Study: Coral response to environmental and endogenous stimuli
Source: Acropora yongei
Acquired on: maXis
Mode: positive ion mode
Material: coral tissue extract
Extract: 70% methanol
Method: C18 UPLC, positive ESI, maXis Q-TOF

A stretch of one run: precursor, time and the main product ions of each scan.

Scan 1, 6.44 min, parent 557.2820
peak_mz & int \\
107.089 & 239 \\
109.102 & 180 \\
111.044 & 230 \\
163.152 & 177 \\
181.046 & 171 \\
221.224 & 174 \\
239.238 & 608 \\
240.242 & 168 \\
240.963 & 180 \\
282.905 & 195 \\
313.272 & 999 \\
314.273 & 403 \\
321.049 & 186 \\
414.126 & 214 \\

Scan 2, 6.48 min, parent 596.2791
peak_mz & int \\
120.966 & 213 \\
176.994 & 55 \\
189.988 & 104 \\
208.000 & 241 \\
389.307 & 163 \\
390.311 & 129 \\
429.296 & 112 \\
491.254 & 245 \\
509.265 & 999 \\
509.780 & 58 \\
510.266 & 274 \\
525.230 & 151 \\
535.279 & 71 \\
550.288 & 56 \\

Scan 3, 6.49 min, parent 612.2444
peak_mz & int \\
135.122 & 200 \\
210.965 & 178 \\
228.982 & 178 \\
316.661 & 204 \\
333.891 & 184 \\
382.890 & 175 \\
389.229 & 194 \\
507.223 & 999 \\
508.225 & 314 \\
509.232 & 181 \\
523.312 & 178 \\
525.227 & 682 \\
526.228 & 343 \\
551.269 & 204 \\

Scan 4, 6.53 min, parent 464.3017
peak_mz & int \\
123.119 & 219 \\
158.962 & 183 \\
189.054 & 173 \\
203.077 & 183 \\
228.106 & 229 \\
252.954 & 183 \\
292.299 & 999 \\
293.300 & 401 \\
294.305 & 173 \\
302.913 & 235 \\
370.844 & 183 \\
379.207 & 183 \\
390.275 & 251 \\
445.302 & 320 \\

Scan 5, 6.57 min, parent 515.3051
peak_mz & int \\
96.088 & 770 \\
161.102 & 904 \\
203.057 & 796 \\
279.043 & 688 \\
320.861 & 864 \\
321.114 & 796 \\
330.117 & 688 \\
340.154 & 702 \\
343.233 & 702 \\
359.240 & 783 \\
359.802 & 796 \\
402.937 & 729 \\
437.018 & 999 \\
459.253 & 810 \\

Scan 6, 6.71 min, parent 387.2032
peak_mz & int \\
109.058 & 181 \\
119.013 & 144 \\
119.050 & 158 \\
162.918 & 147 \\
171.120 & 158 \\
230.121 & 144 \\
233.077 & 164 \\
257.190 & 166 \\
299.131 & 172 \\
313.136 & 166 \\
315.157 & 150 \\
320.939 & 206 \\
324.322 & 999 \\
328.192 & 186 \\

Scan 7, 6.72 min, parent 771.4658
peak_mz & int \\
184.074 & 584 \\
226.949 & 597 \\
249.185 & 999 \\
347.218 & 753 \\
356.916 & 532 \\
365.213 & 610 \\
407.371 & 532 \\
421.012 & 558 \\
506.270 & 571 \\
516.857 & 610 \\
540.763 & 714 \\
567.834 & 584 \\
644.068 & 597 \\
648.845 & 662 \\

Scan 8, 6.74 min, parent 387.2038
peak_mz & int \\
155.101 & 151 \\
169.096 & 133 \\
187.037 & 174 \\
190.051 & 174 \\
252.915 & 130 \\
287.186 & 154 \\
299.125 & 351 \\
309.116 & 143 \\
309.214 & 154 \\
322.302 & 130 \\
324.326 & 999 \\
325.327 & 281 \\
326.316 & 133 \\
326.373 & 187 \\

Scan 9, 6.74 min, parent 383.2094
peak_mz & int \\
109.104 & 103 \\
151.151 & 109 \\
181.014 & 115 \\
232.953 & 115 \\
257.110 & 133 \\
277.041 & 111 \\
280.943 & 107 \\
299.142 & 163 \\
305.040 & 113 \\
324.323 & 999 \\
325.329 & 165 \\
327.298 & 103 \\
340.238 & 113 \\
378.885 & 109 \\

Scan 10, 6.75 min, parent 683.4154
peak_mz & int \\
134.987 & 841 \\
135.054 & 828 \\
158.962 & 788 \\
169.984 & 815 \\
207.138 & 802 \\
291.237 & 854 \\
340.921 & 828 \\
367.250 & 841 \\
373.241 & 959 \\
395.287 & 775 \\
421.297 & 999 \\
453.147 & 788 \\
645.119 & 854 \\
679.644 & 788 \\

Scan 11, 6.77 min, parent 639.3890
peak_mz & int \\
95.047 & 487 \\
184.076 & 454 \\
239.076 & 454 \\
270.311 & 578 \\
289.145 & 718 \\
305.248 & 454 \\
311.202 & 512 \\
326.180 & 479 \\
329.209 & 999 \\
350.896 & 454 \\
351.224 & 454 \\
353.862 & 454 \\
359.153 & 471 \\
441.254 & 471 \\

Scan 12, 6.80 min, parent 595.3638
peak_mz & int \\
161.130 & 786 \\
181.083 & 786 \\
208.001 & 826 \\
288.134 & 759 \\
296.162 & 919 \\
299.063 & 759 \\
304.247 & 786 \\
325.113 & 719 \\
367.170 & 786 \\
423.137 & 732 \\
435.342 & 786 \\
477.234 & 866 \\
508.821 & 999 \\
592.428 & 812 \\

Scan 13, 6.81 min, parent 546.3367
peak_mz & int \\
104.107 & 384 \\
146.981 & 134 \\
195.046 & 70 \\
221.026 & 70 \\
265.144 & 72 \\
270.313 & 166 \\
359.217 & 69 \\
363.288 & 67 \\
461.266 & 98 \\
487.181 & 101 \\
487.278 & 999 \\
487.341 & 69 \\
488.281 & 244 \\
489.305 & 108 \\

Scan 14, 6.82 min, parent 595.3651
peak_mz & int \\
173.138 & 708 \\
184.076 & 999 \\
193.084 & 759 \\
217.129 & 696 \\
239.046 & 658 \\
268.205 & 708 \\
339.203 & 847 \\
363.139 & 822 \\
365.167 & 923 \\
388.291 & 708 \\
391.222 & 772 \\
473.165 & 797 \\
552.339 & 708 \\
593.403 & 936 \\

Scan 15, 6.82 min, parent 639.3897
peak_mz & int \\
185.074 & 701 \\
187.121 & 835 \\
222.122 & 984 \\
243.939 & 835 \\
274.193 & 925 \\
284.058 & 731 \\
285.879 & 880 \\
301.208 & 820 \\
310.999 & 775 \\
362.245 & 999 \\
371.224 & 701 \\
483.319 & 760 \\
490.922 & 731 \\
593.252 & 760 \\

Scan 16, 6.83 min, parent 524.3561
peak_mz & int \\
104.107 & 289 \\
105.107 & 25 \\
125.000 & 48 \\
149.137 & 24 \\
155.014 & 36 \\
163.017 & 24 \\
179.035 & 26 \\
184.074 & 999 \\
185.076 & 67 \\
258.113 & 33 \\
341.302 & 108 \\
342.308 & 36 \\
447.278 & 26 \\
506.357 & 83 \\

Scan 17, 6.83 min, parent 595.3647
peak_mz & int \\
123.050 & 500 \\
173.094 & 519 \\
184.065 & 999 \\
208.001 & 705 \\
301.140 & 588 \\
320.853 & 509 \\
322.195 & 490 \\
336.126 & 607 \\
365.125 & 529 \\
428.983 & 509 \\
457.045 & 617 \\
479.227 & 636 \\
484.921 & 519 \\
488.930 & 539 \\

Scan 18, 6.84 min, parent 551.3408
peak_mz & int \\
107.967 & 403 \\
184.073 & 999 \\
193.045 & 318 \\
223.102 & 403 \\
269.220 & 318 \\
270.307 & 335 \\
334.207 & 295 \\
338.917 & 341 \\
384.039 & 312 \\
391.202 & 352 \\
451.315 & 301 \\
461.279 & 318 \\
477.373 & 341 \\
492.312 & 301 \\

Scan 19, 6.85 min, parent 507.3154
peak_mz & int \\
104.107 & 856 \\
149.023 & 999 \\
163.068 & 785 \\
194.091 & 842 \\
214.113 & 800 \\
261.195 & 885 \\
268.912 & 785 \\
281.137 & 928 \\
290.117 & 814 \\
321.255 & 871 \\
365.208 & 899 \\
384.386 & 842 \\
421.240 & 757 \\
491.389 & 885 \\

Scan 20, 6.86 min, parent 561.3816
peak_mz & int \\
163.078 & 691 \\
176.993 & 691 \\
195.002 & 814 \\
240.923 & 691 \\
269.036 & 728 \\
279.081 & 691 \\
335.194 & 851 \\
376.174 & 715 \\
389.083 & 728 \\
389.293 & 752 \\
464.825 & 728 \\
538.885 & 740 \\
558.322 & 715 \\
559.315 & 999 \\

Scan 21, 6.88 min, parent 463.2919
peak_mz & int \\
84.916 & 708 \\
101.105 & 627 \\
119.037 & 732 \\
128.948 & 859 \\
156.075 & 964 \\
249.148 & 732 \\
278.913 & 650 \\
294.315 & 859 \\
327.223 & 627 \\
336.186 & 616 \\
379.242 & 627 \\
419.229 & 650 \\
419.311 & 778 \\
461.327 & 999 \\

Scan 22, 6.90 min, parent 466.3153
peak_mz & int \\
125.003 & 33 \\
135.052 & 32 \\
155.010 & 84 \\
235.167 & 32 \\
263.165 & 32 \\
294.316 & 999 \\
295.319 & 248 \\
296.328 & 48 \\
312.327 & 257 \\
313.331 & 45 \\
392.300 & 55 \\
393.306 & 72 \\
448.319 & 47 \\
463.305 & 105 \\

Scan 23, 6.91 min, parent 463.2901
peak_mz & int \\
98.985 & 69 \\
123.119 & 36 \\
149.031 & 35 \\
155.012 & 88 \\
155.077 & 39 \\
167.011 & 35 \\
210.969 & 38 \\
211.094 & 36 \\
294.318 & 999 \\
295.323 & 66 \\
312.328 & 211 \\
313.327 & 39 \\
392.296 & 150 \\
448.318 & 87 \\

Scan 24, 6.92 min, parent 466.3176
peak_mz & int \\
98.983 & 34 \\
155.011 & 77 \\
294.316 & 999 \\
295.319 & 225 \\
296.322 & 25 \\
312.327 & 298 \\
313.329 & 81 \\
392.292 & 99 \\
393.298 & 34 \\
448.320 & 58 \\

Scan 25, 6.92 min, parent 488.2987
peak_mz & int \\
120.966 & 140 \\
146.001 & 98 \\
176.993 & 473 \\
195.002 & 115 \\
294.321 & 80 \\
347.302 & 50 \\
365.304 & 160 \\
427.258 & 87 \\
445.269 & 999 \\
445.320 & 54 \\
446.272 & 383 \\
447.273 & 64 \\
471.308 & 49 \\
488.295 & 59 \\

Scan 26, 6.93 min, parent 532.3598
peak_mz & int \\
62.889 & 62 \\
104.107 & 430 \\
105.109 & 59 \\
117.078 & 49 \\
346.170 & 68 \\
357.048 & 50 \\
371.212 & 47 \\
429.274 & 74 \\
463.262 & 57 \\
473.300 & 999 \\
474.303 & 316 \\
475.309 & 55 \\
513.384 & 47 \\
517.387 & 51 \\

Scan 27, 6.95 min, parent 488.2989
peak_mz & int \\
120.966 & 90 \\
146.001 & 135 \\
176.961 & 57 \\
176.993 & 567 \\
204.170 & 58 \\
263.161 & 58 \\
365.300 & 109 \\
366.305 & 97 \\
394.764 & 60 \\
427.257 & 215 \\
445.268 & 999 \\
446.272 & 418 \\
447.269 & 112 \\
472.309 & 70 \\

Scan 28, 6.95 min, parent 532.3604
peak_mz & int \\
104.107 & 366 \\
109.100 & 62 \\
123.041 & 60 \\
146.986 & 101 \\
275.169 & 68 \\
293.179 & 63 \\
304.077 & 59 \\
341.159 & 69 \\
419.229 & 62 \\
473.299 & 999 \\
474.304 & 427 \\
475.295 & 68 \\
529.358 & 71 \\
530.364 & 102 \\

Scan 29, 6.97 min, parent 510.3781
peak_mz & int \\
104.107 & 999 \\
124.999 & 105 \\
135.087 & 63 \\
155.010 & 60 \\
167.979 & 187 \\
183.211 & 61 \\
184.074 & 664 \\
185.076 & 97 \\
333.277 & 58 \\
449.242 & 63 \\
450.410 & 56 \\
467.252 & 82 \\
507.322 & 57 \\
508.375 & 82 \\

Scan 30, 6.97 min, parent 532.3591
peak_mz & int \\
104.104 & 84 \\
134.999 & 73 \\
164.117 & 95 \\
185.996 & 88 \\
262.936 & 74 \\
309.158 & 74 \\
312.330 & 89 \\
334.131 & 88 \\
421.167 & 81 \\
451.268 & 143 \\
463.261 & 93 \\
473.301 & 999 \\
474.305 & 278 \\
475.345 & 75 \\

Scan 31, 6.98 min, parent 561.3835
peak_mz & int \\
233.123 & 838 \\
263.158 & 793 \\
268.127 & 808 \\
277.107 & 823 \\
279.202 & 999 \\
288.918 & 793 \\
294.168 & 925 \\
296.162 & 779 \\
307.153 & 779 \\
364.236 & 764 \\
365.308 & 808 \\
469.238 & 852 \\
484.194 & 823 \\
495.789 & 793 \\

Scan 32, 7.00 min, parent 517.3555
peak_mz & int \\
91.058 & 848 \\
181.086 & 787 \\
235.139 & 999 \\
247.198 & 984 \\
249.076 & 908 \\
251.131 & 999 \\
253.109 & 878 \\
294.186 & 802 \\
298.173 & 757 \\
303.232 & 817 \\
319.166 & 802 \\
381.374 & 878 \\
387.433 & 787 \\
515.335 & 817 \\

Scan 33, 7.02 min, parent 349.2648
peak_mz & int \\
109.067 & 117 \\
123.082 & 215 \\
129.022 & 91 \\
135.081 & 96 \\
141.995 & 108 \\
152.115 & 111 \\
162.954 & 96 \\
171.125 & 105 \\
179.144 & 999 \\
180.151 & 345 \\
195.005 & 96 \\
224.031 & 108 \\
257.204 & 91 \\
261.174 & 142 \\

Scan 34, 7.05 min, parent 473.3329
peak_mz & int \\
127.112 & 739 \\
165.123 & 753 \\
177.165 & 766 \\
203.034 & 753 \\
235.139 & 793 \\
255.110 & 848 \\
292.907 & 999 \\
298.107 & 739 \\
312.900 & 711 \\
327.187 & 739 \\
338.105 & 698 \\
375.249 & 671 \\
387.227 & 766 \\
471.223 & 671 \\

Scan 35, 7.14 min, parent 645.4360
peak_mz & int \\
104.108 & 999 \\
132.101 & 626 \\
225.071 & 213 \\
241.965 & 204 \\
292.195 & 189 \\
305.175 & 192 \\
361.184 & 281 \\
401.232 & 197 \\
415.269 & 189 \\
492.766 & 197 \\
570.421 & 209 \\
577.320 & 257 \\
578.319 & 209 \\
643.315 & 225 \\

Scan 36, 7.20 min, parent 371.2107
peak_mz & int \\
107.972 & 100 \\
126.047 & 102 \\
135.117 & 109 \\
136.078 & 100 \\
143.089 & 121 \\
160.079 & 111 \\
162.127 & 107 \\
213.136 & 100 \\
245.115 & 999 \\
246.115 & 351 \\
259.081 & 102 \\
263.186 & 112 \\
325.333 & 212 \\
330.242 & 173 \\

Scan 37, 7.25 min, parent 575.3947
peak_mz & int \\
123.046 & 578 \\
135.115 & 620 \\
142.054 & 547 \\
158.967 & 641 \\
172.121 & 799 \\
214.915 & 610 \\
288.926 & 568 \\
321.246 & 705 \\
353.165 & 999 \\
355.853 & 536 \\
364.962 & 568 \\
442.820 & 547 \\
446.900 & 641 \\
459.235 & 547 \\

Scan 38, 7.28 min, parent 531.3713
peak_mz & int \\
150.132 & 999 \\
158.965 & 655 \\
247.160 & 551 \\
282.223 & 586 \\
330.912 & 505 \\
347.197 & 804 \\
369.275 & 712 \\
407.496 & 540 \\
415.100 & 609 \\
430.861 & 678 \\
443.343 & 678 \\
445.243 & 551 \\
473.302 & 517 \\
480.017 & 655 \\

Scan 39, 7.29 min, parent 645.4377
peak_mz & int \\
104.104 & 625 \\
132.103 & 663 \\
135.008 & 567 \\
143.014 & 538 \\
265.147 & 596 \\
281.134 & 538 \\
288.926 & 538 \\
353.215 & 605 \\
365.141 & 576 \\
435.330 & 576 \\
473.469 & 509 \\
548.795 & 538 \\
563.669 & 663 \\
645.441 & 999 \\

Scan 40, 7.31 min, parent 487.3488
peak_mz & int \\
91.033 & 146 \\
137.097 & 178 \\
174.132 & 165 \\
177.995 & 204 \\
214.911 & 155 \\
353.210 & 323 \\
367.191 & 999 \\
368.206 & 171 \\
373.116 & 175 \\
403.279 & 149 \\
403.315 & 149 \\
404.283 & 175 \\
407.704 & 194 \\
471.339 & 194 \\

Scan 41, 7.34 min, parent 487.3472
peak_mz & int \\
136.932 & 174 \\
176.998 & 203 \\
213.100 & 212 \\
291.219 & 191 \\
354.228 & 174 \\
365.863 & 170 \\
367.196 & 999 \\
367.865 & 200 \\
368.200 & 284 \\
369.202 & 161 \\
419.314 & 180 \\
435.167 & 161 \\
439.332 & 203 \\
485.260 & 203 \\

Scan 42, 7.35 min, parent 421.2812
peak_mz & int \\
91.050 & 155 \\
96.102 & 144 \\
133.107 & 189 \\
147.085 & 165 \\
175.023 & 157 \\
248.165 & 149 \\
281.165 & 146 \\
285.118 & 205 \\
310.208 & 149 \\
311.106 & 155 \\
363.294 & 152 \\
385.269 & 405 \\
403.282 & 999 \\
404.289 & 232 \\

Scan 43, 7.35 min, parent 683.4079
peak_mz & int \\
207.146 & 163 \\
235.129 & 157 \\
279.231 & 194 \\
349.171 & 152 \\
353.209 & 999 \\
354.216 & 585 \\
355.210 & 163 \\
355.255 & 157 \\
379.912 & 142 \\
403.283 & 328 \\
417.250 & 126 \\
489.357 & 155 \\
574.387 & 155 \\
662.245 & 139 \\

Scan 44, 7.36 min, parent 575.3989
peak_mz & int \\
178.099 & 589 \\
201.158 & 599 \\
207.138 & 619 \\
210.982 & 520 \\
249.109 & 640 \\
255.113 & 629 \\
291.229 & 589 \\
353.210 & 849 \\
372.178 & 509 \\
392.856 & 490 \\
427.257 & 650 \\
458.338 & 679 \\
503.249 & 999 \\
522.250 & 580 \\

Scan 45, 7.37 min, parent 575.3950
peak_mz & int \\
97.088 & 953 \\
133.098 & 999 \\
151.075 & 953 \\
212.122 & 892 \\
220.928 & 815 \\
234.257 & 953 \\
279.085 & 999 \\
325.169 & 692 \\
382.169 & 753 \\
475.331 & 938 \\
504.363 & 907 \\
519.384 & 738 \\
530.280 & 738 \\
573.405 & 799 \\

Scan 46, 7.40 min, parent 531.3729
peak_mz & int \\
107.972 & 825 \\
109.065 & 857 \\
132.986 & 777 \\
219.128 & 777 \\
226.950 & 968 \\
230.025 & 999 \\
313.231 & 761 \\
336.179 & 746 \\
347.219 & 777 \\
347.252 & 841 \\
384.859 & 777 \\
399.289 & 920 \\
416.313 & 968 \\
515.370 & 777 \\

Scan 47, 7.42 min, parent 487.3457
peak_mz & int \\
123.121 & 783 \\
137.098 & 743 \\
177.015 & 581 \\
243.016 & 999 \\
253.141 & 608 \\
291.227 & 581 \\
321.199 & 675 \\
330.200 & 675 \\
331.257 & 648 \\
353.219 & 621 \\
383.175 & 824 \\
404.789 & 594 \\
429.264 & 918 \\
471.314 & 594 \\

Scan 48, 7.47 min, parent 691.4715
peak_mz & int \\
184.079 & 117 \\
208.071 & 123 \\
279.039 & 119 \\
288.929 & 115 \\
321.207 & 112 \\
341.179 & 164 \\
353.212 & 110 \\
357.154 & 175 \\
357.242 & 999 \\
358.238 & 342 \\
358.289 & 141 \\
359.258 & 147 \\
439.226 & 156 \\
494.816 & 136 \\

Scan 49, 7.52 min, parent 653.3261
peak_mz & int \\
347.196 & 241 \\
531.335 & 434 \\
532.332 & 286 \\
557.295 & 170 \\
558.305 & 172 \\
561.278 & 247 \\
575.315 & 999 \\
576.319 & 292 \\
593.319 & 711 \\
594.322 & 205 \\
609.349 & 186 \\
610.355 & 170 \\
635.324 & 436 \\
636.335 & 306 \\

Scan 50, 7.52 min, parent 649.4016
peak_mz & int \\
258.104 & 316 \\
274.150 & 285 \\
285.172 & 311 \\
314.666 & 301 \\
339.185 & 321 \\
347.194 & 943 \\
348.206 & 918 \\
437.209 & 321 \\
519.136 & 285 \\
561.286 & 301 \\
561.307 & 296 \\
575.312 & 999 \\
593.318 & 403 \\
647.439 & 326 \\

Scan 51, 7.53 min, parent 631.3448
peak_mz & int \\
121.101 & 755 \\
131.087 & 452 \\
149.097 & 734 \\
157.101 & 520 \\
163.115 & 544 \\
171.117 & 515 \\
173.132 & 468 \\
209.135 & 526 \\
211.151 & 999 \\
221.134 & 448 \\
227.144 & 479 \\
237.165 & 471 \\
319.209 & 562 \\
553.326 & 630 \\

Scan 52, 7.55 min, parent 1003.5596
peak_mz & int \\
164.083 & 49 \\
165.085 & 45 \\
193.086 & 54 \\
215.108 & 46 \\
215.139 & 52 \\
233.117 & 58 \\
245.116 & 441 \\
246.117 & 91 \\
355.227 & 185 \\
356.227 & 89 \\
373.235 & 999 \\
374.239 & 215 \\
653.345 & 137 \\
654.356 & 90 \\

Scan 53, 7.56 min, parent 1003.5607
peak_mz & int \\
164.081 & 138 \\
181.087 & 88 \\
193.088 & 112 \\
215.142 & 165 \\
232.145 & 59 \\
233.152 & 54 \\
245.115 & 236 \\
246.122 & 54 \\
355.222 & 165 \\
373.237 & 999 \\
374.239 & 300 \\
375.247 & 76 \\
653.338 & 97 \\
654.342 & 105 \\

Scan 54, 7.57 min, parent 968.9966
peak_mz & int \\
333.272 & 112 \\
335.259 & 99 \\
335.292 & 90 \\
336.289 & 80 \\
337.160 & 98 \\
339.224 & 94 \\
340.257 & 95 \\
620.198 & 82 \\
653.346 & 999 \\
653.838 & 590 \\
654.346 & 527 \\
654.633 & 81 \\
654.841 & 136 \\
655.337 & 175 \\

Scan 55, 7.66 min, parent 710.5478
peak_mz & int \\
223.099 & 63 \\
294.954 & 64 \\
355.225 & 999 \\
356.229 & 289 \\
365.167 & 58 \\
375.305 & 61 \\
378.337 & 527 \\
379.228 & 334 \\
379.338 & 147 \\
380.231 & 62 \\
380.271 & 62 \\
380.341 & 62 \\
665.431 & 60 \\
710.557 & 78 \\

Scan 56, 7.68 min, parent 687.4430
peak_mz & int \\
184.079 & 129 \\
185.776 & 107 \\
248.943 & 115 \\
262.932 & 122 \\
333.138 & 118 \\
355.124 & 153 \\
355.225 & 999 \\
356.228 & 429 \\
357.244 & 115 \\
371.215 & 122 \\
379.249 & 111 \\
412.859 & 135 \\
419.877 & 109 \\
640.240 & 107 \\

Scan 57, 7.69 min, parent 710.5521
peak_mz & int \\
233.083 & 146 \\
279.261 & 127 \\
354.195 & 127 \\
355.223 & 999 \\
356.232 & 295 \\
363.226 & 153 \\
368.796 & 125 \\
378.332 & 351 \\
379.247 & 247 \\
379.340 & 229 \\
382.878 & 130 \\
426.826 & 130 \\
531.808 & 146 \\
708.461 & 139 \\

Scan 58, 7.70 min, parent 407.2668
peak_mz & int \\
109.106 & 364 \\
123.116 & 344 \\
149.023 & 722 \\
149.142 & 509 \\
188.916 & 417 \\
223.093 & 397 \\
246.190 & 410 \\
263.975 & 523 \\
281.167 & 404 \\
293.128 & 371 \\
295.154 & 999 \\
319.222 & 344 \\
347.303 & 443 \\
363.203 & 523 \\

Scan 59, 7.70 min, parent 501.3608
peak_mz & int \\
122.982 & 651 \\
135.003 & 738 \\
169.056 & 897 \\
199.086 & 839 \\
228.061 & 999 \\
251.121 & 883 \\
337.201 & 955 \\
389.212 & 738 \\
391.300 & 897 \\
405.849 & 709 \\
415.192 & 796 \\
433.293 & 970 \\
447.223 & 811 \\
481.312 & 651 \\

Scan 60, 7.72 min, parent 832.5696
peak_mz & int \\
151.105 & 175 \\
158.965 & 287 \\
388.252 & 162 \\
403.192 & 178 \\
418.891 & 191 \\
424.900 & 280 \\
431.175 & 162 \\
469.967 & 162 \\
517.075 & 191 \\
559.246 & 231 \\
563.168 & 178 \\
754.790 & 181 \\
814.583 & 999 \\
815.578 & 228 \\

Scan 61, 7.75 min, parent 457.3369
peak_mz & int \\
112.990 & 699 \\
123.075 & 871 \\
158.965 & 757 \\
195.094 & 999 \\
229.989 & 742 \\
230.928 & 999 \\
232.055 & 928 \\
326.831 & 685 \\
331.225 & 857 \\
332.207 & 842 \\
337.264 & 728 \\
401.287 & 728 \\
411.229 & 742 \\
455.242 & 757 \\

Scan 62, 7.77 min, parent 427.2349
peak_mz & int \\
109.104 & 194 \\
136.123 & 234 \\
161.130 & 194 \\
167.105 & 999 \\
189.017 & 740 \\
195.038 & 219 \\
196.087 & 241 \\
206.929 & 205 \\
226.947 & 223 \\
301.101 & 270 \\
301.139 & 205 \\
315.121 & 751 \\
316.124 & 244 \\
367.206 & 309 \\

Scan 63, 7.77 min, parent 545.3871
peak_mz & int \\
153.046 & 685 \\
193.086 & 685 \\
211.142 & 842 \\
252.916 & 813 \\
263.126 & 827 \\
363.222 & 742 \\
387.217 & 756 \\
395.477 & 856 \\
404.492 & 699 \\
435.226 & 942 \\
454.267 & 714 \\
460.331 & 770 \\
471.198 & 913 \\
543.368 & 999 \\

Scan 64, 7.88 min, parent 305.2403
peak_mz & int \\
105.069 & 579 \\
107.085 & 534 \\
109.101 & 476 \\
119.086 & 670 \\
121.102 & 697 \\
131.086 & 410 \\
133.101 & 562 \\
135.116 & 999 \\
145.103 & 560 \\
147.114 & 273 \\
161.095 & 305 \\
171.114 & 371 \\
175.113 & 323 \\
185.135 & 273 \\

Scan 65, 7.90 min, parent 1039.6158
peak_mz & int \\
296.158 & 131 \\
347.159 & 131 \\
405.348 & 145 \\
407.279 & 871 \\
408.281 & 301 \\
409.204 & 126 \\
409.290 & 999 \\
410.294 & 296 \\
411.288 & 136 \\
411.906 & 136 \\
412.225 & 131 \\
635.847 & 133 \\
653.344 & 239 \\
863.698 & 143 \\

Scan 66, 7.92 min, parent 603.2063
peak_mz & int \\
158.965 & 183 \\
352.912 & 211 \\
481.194 & 183 \\
498.215 & 183 \\
498.222 & 355 \\
499.212 & 720 \\
500.213 & 234 \\
516.219 & 199 \\
526.190 & 189 \\
527.205 & 999 \\
528.213 & 298 \\
541.232 & 183 \\
543.199 & 269 \\
544.215 & 211 \\

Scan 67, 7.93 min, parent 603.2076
peak_mz & int \\
158.965 & 871 \\
194.119 & 464 \\
262.927 & 535 \\
330.912 & 485 \\
337.168 & 442 \\
422.868 & 435 \\
471.336 & 428 \\
499.210 & 999 \\
499.216 & 657 \\
500.221 & 614 \\
516.219 & 478 \\
527.216 & 842 \\
528.216 & 528 \\
544.209 & 571 \\

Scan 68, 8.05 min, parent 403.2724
peak_mz & int \\
132.987 & 136 \\
179.142 & 224 \\
185.019 & 115 \\
219.174 & 107 \\
273.148 & 183 \\
313.237 & 146 \\
363.290 & 290 \\
364.288 & 288 \\
372.881 & 119 \\
385.229 & 115 \\
385.271 & 999 \\
386.278 & 304 \\
387.289 & 173 \\
403.267 & 166 \\

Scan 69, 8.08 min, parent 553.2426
peak_mz & int \\
135.003 & 700 \\
158.110 & 562 \\
158.962 & 678 \\
173.080 & 999 \\
177.086 & 769 \\
197.075 & 746 \\
221.979 & 643 \\
271.117 & 620 \\
307.191 & 689 \\
350.873 & 781 \\
377.194 & 620 \\
393.184 & 654 \\
419.189 & 712 \\
551.408 & 551 \\

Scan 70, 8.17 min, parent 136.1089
peak_mz & int \\
92.060 & 124 \\
105.062 & 165 \\
107.099 & 208 \\
119.069 & 177 \\
120.081 & 609 \\
121.089 & 999 \\
122.046 & 43 \\
122.088 & 172 \\
122.872 & 46 \\
128.984 & 127 \\
130.962 & 137 \\
132.083 & 94 \\
134.096 & 208 \\
136.111 & 408 \\

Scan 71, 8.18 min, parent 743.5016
peak_mz & int \\
106.066 & 139 \\
184.079 & 139 \\
223.096 & 179 \\
226.951 & 179 \\
253.099 & 146 \\
265.952 & 141 \\
279.136 & 157 \\
281.034 & 149 \\
383.255 & 999 \\
385.283 & 184 \\
455.107 & 141 \\
471.064 & 130 \\
521.842 & 125 \\
743.493 & 128 \\

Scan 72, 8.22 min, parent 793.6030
peak_mz & int \\
184.077 & 494 \\
193.150 & 187 \\
206.152 & 160 \\
220.168 & 157 \\
221.176 & 999 \\
222.178 & 388 \\
250.180 & 841 \\
251.183 & 176 \\
266.181 & 266 \\
267.180 & 318 \\
362.303 & 233 \\
406.297 & 204 \\
407.293 & 337 \\
408.308 & 247 \\

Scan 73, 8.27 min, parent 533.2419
peak_mz & int \\
161.127 & 198 \\
162.944 & 226 \\
168.044 & 230 \\
273.110 & 194 \\
303.221 & 190 \\
346.252 & 234 \\
404.792 & 190 \\
437.217 & 210 \\
473.131 & 198 \\
499.296 & 289 \\
502.244 & 234 \\
506.392 & 262 \\
515.245 & 999 \\
516.248 & 301 \\

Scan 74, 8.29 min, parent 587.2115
peak_mz & int \\
125.005 & 794 \\
158.970 & 717 \\
184.078 & 628 \\
251.115 & 666 \\
255.082 & 628 \\
283.123 & 730 \\
365.195 & 640 \\
369.218 & 628 \\
483.219 & 755 \\
484.235 & 820 \\
510.081 & 640 \\
543.232 & 999 \\
543.282 & 884 \\
544.249 & 717 \\

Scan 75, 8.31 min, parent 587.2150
peak_mz & int \\
200.082 & 378 \\
249.108 & 392 \\
293.129 & 437 \\
483.215 & 348 \\
483.250 & 340 \\
489.408 & 370 \\
500.207 & 378 \\
501.243 & 326 \\
512.200 & 385 \\
527.217 & 999 \\
543.240 & 792 \\
544.244 & 651 \\
552.973 & 459 \\
566.258 & 407 \\

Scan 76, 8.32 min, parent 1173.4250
peak_mz & int \\
221.178 & 89 \\
226.951 & 77 \\
251.182 & 68 \\
424.274 & 84 \\
537.328 & 76 \\
587.232 & 999 \\
587.328 & 97 \\
587.678 & 106 \\
588.235 & 306 \\
589.238 & 100 \\
590.246 & 66 \\
591.612 & 71 \\
666.100 & 76 \\
1053.834 & 66 \\

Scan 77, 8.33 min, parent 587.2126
peak_mz & int \\
159.965 & 562 \\
181.089 & 521 \\
243.939 & 428 \\
269.149 & 437 \\
271.879 & 462 \\
308.911 & 428 \\
467.216 & 437 \\
484.231 & 999 \\
500.227 & 437 \\
511.215 & 915 \\
527.258 & 453 \\
528.211 & 747 \\
543.241 & 596 \\
544.245 & 739 \\

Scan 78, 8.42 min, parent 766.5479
peak_mz & int \\
124.998 & 111 \\
158.854 & 153 \\
184.075 & 999 \\
226.956 & 122 \\
259.151 & 157 \\
291.115 & 129 \\
294.954 & 122 \\
378.913 & 111 \\
395.066 & 157 \\
406.885 & 185 \\
424.909 & 118 \\
438.883 & 124 \\
493.293 & 131 \\
576.293 & 159 \\

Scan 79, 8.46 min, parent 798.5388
peak_mz & int \\
98.988 & 122 \\
159.118 & 103 \\
184.074 & 999 \\
199.151 & 142 \\
290.213 & 106 \\
332.229 & 104 \\
359.266 & 139 \\
393.245 & 108 \\
475.277 & 103 \\
483.845 & 101 \\
485.321 & 117 \\
600.810 & 106 \\
639.442 & 101 \\
781.563 & 146 \\

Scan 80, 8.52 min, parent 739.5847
peak_mz & int \\
158.964 & 109 \\
184.072 & 48 \\
241.099 & 65 \\
244.965 & 50 \\
263.939 & 52 \\
378.262 & 45 \\
380.351 & 51 \\
381.186 & 43 \\
381.298 & 999 \\
382.297 & 304 \\
383.304 & 48 \\
464.937 & 40 \\
577.377 & 46 \\
734.500 & 48 \\

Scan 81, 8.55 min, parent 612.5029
peak_mz & int \\
123.046 & 958 \\
127.150 & 847 \\
135.003 & 638 \\
140.962 & 819 \\
211.147 & 652 \\
220.940 & 999 \\
252.871 & 860 \\
253.140 & 888 \\
262.918 & 736 \\
297.202 & 694 \\
339.056 & 666 \\
356.284 & 708 \\
451.280 & 791 \\
609.198 & 819 \\

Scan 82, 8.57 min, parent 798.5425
peak_mz & int \\
182.965 & 139 \\
184.074 & 999 \\
185.079 & 183 \\
186.077 & 160 \\
243.942 & 132 \\
253.152 & 145 \\
276.170 & 134 \\
279.144 & 134 \\
333.240 & 245 \\
336.948 & 152 \\
433.247 & 134 \\
461.296 & 134 \\
502.890 & 129 \\
635.519 & 139 \\

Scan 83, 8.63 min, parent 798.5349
peak_mz & int \\
184.072 & 999 \\
185.074 & 139 \\
245.121 & 125 \\
295.166 & 118 \\
365.198 & 142 \\
395.995 & 125 \\
409.249 & 111 \\
414.329 & 149 \\
420.914 & 128 \\
425.310 & 111 \\
439.333 & 132 \\
571.882 & 116 \\
635.481 & 132 \\
661.965 & 113 \\

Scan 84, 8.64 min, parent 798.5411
peak_mz & int \\
125.003 & 161 \\
184.072 & 999 \\
226.952 & 150 \\
333.248 & 136 \\
391.175 & 139 \\
393.051 & 142 \\
431.308 & 150 \\
443.214 & 144 \\
534.898 & 161 \\
620.406 & 139 \\
621.433 & 152 \\
632.195 & 155 \\
634.449 & 155 \\
798.543 & 177 \\

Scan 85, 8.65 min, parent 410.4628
peak_mz & int \\
123.044 & 672 \\
133.064 & 740 \\
164.939 & 999 \\
186.224 & 620 \\
190.010 & 861 \\
204.959 & 620 \\
214.268 & 913 \\
242.282 & 740 \\
243.286 & 758 \\
265.105 & 689 \\
271.091 & 895 \\
291.186 & 981 \\
321.199 & 723 \\
347.178 & 654 \\

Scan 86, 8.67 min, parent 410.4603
peak_mz & int \\
95.082 & 743 \\
113.134 & 999 \\
161.148 & 602 \\
163.076 & 423 \\
184.077 & 615 \\
186.225 & 781 \\
208.944 & 435 \\
242.056 & 346 \\
242.290 & 973 \\
277.137 & 448 \\
301.260 & 564 \\
306.143 & 435 \\
317.075 & 551 \\
393.142 & 474 \\

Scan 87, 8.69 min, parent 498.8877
peak_mz & int \\
158.965 & 288 \\
210.951 & 118 \\
226.952 & 999 \\
227.962 & 113 \\
294.760 & 135 \\
294.956 & 138 \\
332.874 & 128 \\
366.264 & 125 \\
385.235 & 150 \\
431.318 & 135 \\
432.271 & 194 \\
457.126 & 121 \\
474.314 & 130 \\
496.836 & 167 \\

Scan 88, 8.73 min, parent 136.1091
peak_mz & int \\
93.056 & 88 \\
93.072 & 167 \\
103.056 & 96 \\
106.064 & 86 \\
107.073 & 86 \\
116.053 & 91 \\
119.028 & 96 \\
119.075 & 93 \\
120.082 & 316 \\
121.089 & 999 \\
121.112 & 83 \\
122.090 & 85 \\
124.072 & 98 \\
134.099 & 159 \\

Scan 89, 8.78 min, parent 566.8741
peak_mz & int \\
158.962 & 214 \\
166.094 & 189 \\
209.077 & 251 \\
226.954 & 999 \\
227.962 & 182 \\
294.938 & 242 \\
295.105 & 170 \\
321.939 & 170 \\
362.927 & 254 \\
375.204 & 176 \\
431.308 & 189 \\
450.834 & 157 \\
508.213 & 179 \\
565.313 & 198 \\

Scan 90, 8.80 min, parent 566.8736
peak_mz & int \\
166.094 & 131 \\
209.082 & 129 \\
226.953 & 999 \\
227.955 & 108 \\
235.129 & 131 \\
250.942 & 108 \\
258.191 & 126 \\
325.160 & 108 \\
383.858 & 106 \\
430.908 & 126 \\
469.205 & 126 \\
474.978 & 110 \\
558.161 & 110 \\
564.351 & 108 \\

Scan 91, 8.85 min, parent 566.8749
peak_mz & int \\
158.963 & 463 \\
178.165 & 175 \\
219.095 & 221 \\
226.951 & 999 \\
227.952 & 227 \\
245.139 & 151 \\
250.198 & 143 \\
261.163 & 178 \\
355.248 & 149 \\
374.162 & 184 \\
448.246 & 137 \\
521.278 & 195 \\
532.355 & 163 \\
559.268 & 154 \\
